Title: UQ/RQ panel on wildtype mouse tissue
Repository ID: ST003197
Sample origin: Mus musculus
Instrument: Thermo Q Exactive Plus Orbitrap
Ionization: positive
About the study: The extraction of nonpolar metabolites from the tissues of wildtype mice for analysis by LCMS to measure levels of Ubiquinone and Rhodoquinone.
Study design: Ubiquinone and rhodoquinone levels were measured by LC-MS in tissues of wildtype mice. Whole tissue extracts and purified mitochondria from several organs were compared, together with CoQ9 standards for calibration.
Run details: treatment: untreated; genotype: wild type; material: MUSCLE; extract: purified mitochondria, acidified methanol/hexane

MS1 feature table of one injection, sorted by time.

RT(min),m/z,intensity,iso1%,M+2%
4.43,860.671,2.2e4,-,-
4.43,880.600,2.1e4,-,-
4.43,932.675,1.9e4,-,-
4.43,631.312,1.8e4,-,-
4.43,958.733,1.5e4,-,-
4.44,922.712,5.2e4,-,-
4.44,781.527,3.9e4,-,-
4.44,685.559,3.6e4,-,-
4.44,850.699,2.9e4,-,-
4.44,976.747,2.3e4,-,-
4.44,870.722,2.1e4,-,-
4.44,962.737,1.9e4,80,-
4.44,914.714,1.6e4,-,-
4.44,702.211,1.4e4,-,-
4.44,952.217,1.4e4,-,-
4.45,752.505,6.2e4,-,-
4.45,730.415,5.0e4,-,-
4.45,951.723,2.7e4,-,-
4.45,871.700,2.5e4,-,-
4.45,751.520,2.5e4,-,-
4.45,902.696,2.2e4,-,-
4.45,969.740,2.2e4,-,-
4.45,933.687,2.2e4,-,-
4.45,720.046,1.6e4,-,-
4.46,669.410,6.6e4,-,-
4.46,766.511,5.4e4,-,-
4.46,924.754,4.4e4,-,-
4.46,852.691,4.3e4,-,-
4.46,964.733,2.5e4,-,-
4.46,856.680,2.2e4,-,-
4.46,762.649,1.7e4,-,-
4.46,780.101,1.4e4,-,-
4.47,650.581,4.0e4,-,-
4.47,645.510,3.9e4,-,-
4.48,600.463,3.6e4,-,-
4.48,722.066,1.7e4,-,-
4.49,690.523,3.1e4,-,-
4.49,887.674,3.0e4,-,-
4.50,692.606,5.6e4,-,-
4.50,879.587,4.1e4,-,-
4.50,664.587,3.1e4,-,-
4.50,662.436,2.8e4,-,-
4.50,653.610,2.7e4,-,-
4.51,733.407,3.4e4,-,-
4.51,765.512,2.9e4,-,-
4.52,807.679,7.5e4,-,-
4.52,821.567,6.5e4,-,-
4.52,678.594,6.4e4,54,-
4.52,874.628,5.5e4,-,-
4.52,847.619,5.2e4,-,-
4.52,900.664,5.1e4,-,-
4.52,851.571,4.9e4,-,-
4.52,873.643,4.5e4,-,-
4.52,616.570,4.2e4,-,-
4.52,610.543,4.2e4,-,-
4.52,865.715,3.6e4,-,-
4.52,905.640,3.5e4,-,-
4.52,646.528,3.5e4,-,-
4.52,923.608,3.3e4,-,-
4.52,630.543,2.8e4,-,-
4.52,764.542,2.6e4,-,-
4.52,765.528,2.4e4,-,-
4.53,916.691,7.2e4,90,-
4.53,922.752,7.2e4,-,-
4.53,968.747,6.7e4,72,-
4.53,667.526,6.6e4,-,-
4.53,944.723,5.7e4,81,106
4.53,913.728,5.5e4,-,-
4.53,781.540,5.4e4,-,-
4.53,899.751,5.4e4,-,-
4.53,909.718,5.4e4,-,-
4.53,966.746,5.1e4,-,-
4.53,629.558,5.1e4,-,-
4.53,928.752,4.7e4,-,-
4.53,854.697,4.6e4,-,-
4.53,956.721,4.2e4,-,-
4.53,925.751,3.7e4,-,-
4.53,676.237,3.0e4,46,-
4.53,998.795,2.8e4,-,-
4.53,818.473,2.7e4,-,-
4.53,630.620,2.6e4,-,-
4.53,619.431,2.5e4,-,-
4.53,627.564,2.2e4,-,-
4.54,740.618,7.5e4,-,-
4.54,708.633,7.3e4,43,80
4.54,958.734,7.2e4,-,-
4.54,738.646,7.2e4,-,-
4.54,894.739,7.2e4,-,-
4.54,729.614,7.1e4,-,-
4.54,780.682,6.9e4,-,-
4.54,874.782,6.7e4,-,-
4.54,809.563,6.5e4,-,-
4.54,743.614,6.1e4,-,-
4.54,996.796,6.1e4,-,-
4.54,767.675,6.0e4,-,-
4.54,727.602,5.8e4,-,-
4.54,887.665,5.7e4,-,-
4.54,976.760,5.7e4,58,-
4.54,864.649,5.6e4,-,-
4.54,931.683,5.6e4,-,-
